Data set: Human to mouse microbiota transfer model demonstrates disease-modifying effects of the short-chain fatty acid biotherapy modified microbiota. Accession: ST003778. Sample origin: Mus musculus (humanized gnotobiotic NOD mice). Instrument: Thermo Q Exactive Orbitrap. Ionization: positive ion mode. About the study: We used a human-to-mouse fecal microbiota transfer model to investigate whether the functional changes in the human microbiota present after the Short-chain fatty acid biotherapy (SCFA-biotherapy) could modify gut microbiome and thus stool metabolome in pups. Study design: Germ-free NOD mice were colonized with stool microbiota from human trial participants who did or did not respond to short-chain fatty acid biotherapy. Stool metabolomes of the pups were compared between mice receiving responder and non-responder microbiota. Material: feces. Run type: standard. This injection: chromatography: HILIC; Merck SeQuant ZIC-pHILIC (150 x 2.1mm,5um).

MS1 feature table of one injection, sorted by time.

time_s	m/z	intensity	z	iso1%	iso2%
1627	332.1858	1.4e5	-	-	-
1627	269.2115	1.4e5	-	-	-
1627	347.1966	1.1e5	-	-	-
1627	465.2055	1.0e5	-	-	-
1628	126.1028	5.1e5	-	-	-
1628	290.9062	3.3e5	-	-	-
1628	191.9992	3.0e5	-	-	-
1628	167.0344	2.8e5	-	-	-
1628	145.1338	2.2e5	-	-	-
1628	246.2065	1.7e5	-	-	-
1628	328.2122	1.7e5	-	-	-
1628	130.0978	1.4e5	-	-	-
1628	264.1595	1.0e5	-	-	-
1629	212.0556	2.9e5	-	-	-
1629	273.0760	2.4e5	-	-	-
1629	132.1021	2.2e5	-	-	-
1629	168.9986	2.1e5	-	-	-
1629	87.0918	1.6e5	-	-	-
1629	141.1137	1.6e5	-	-	-
1629	276.9289	1.3e5	-	-	-
1629	143.1182	1.3e5	-	-	-
1629	128.0821	1.1e5	-	-	-
1629	330.2637	1.1e5	-	-	-
1629	213.1852	9.7e4	-	-	-
1629	225.9996	9.0e4	-	-	-
1630	269.9767	6.9e5	-	-	-
1630	101.0711	5.1e5	-	-	-
1630	128.1184	3.3e5	-	-	-
1630	117.0660	2.9e5	-	-	-
1630	352.9088	2.6e5	-	-	-
1630	85.0761	2.6e5	-	-	-
1630	275.9317	2.2e5	-	-	-
1630	124.0872	2.2e5	-	-	-
1630	182.0818	2.1e5	-	-	-
1630	140.0821	2.1e5	-	-	-
1630	98.0713	1.9e5	-	-	-
1630	111.0919	1.6e5	-	-	-
1630	190.1443	1.4e5	-	-	-
1630	297.2424	1.3e5	-	-	-
1630	474.8936	1.3e5	-	-	-
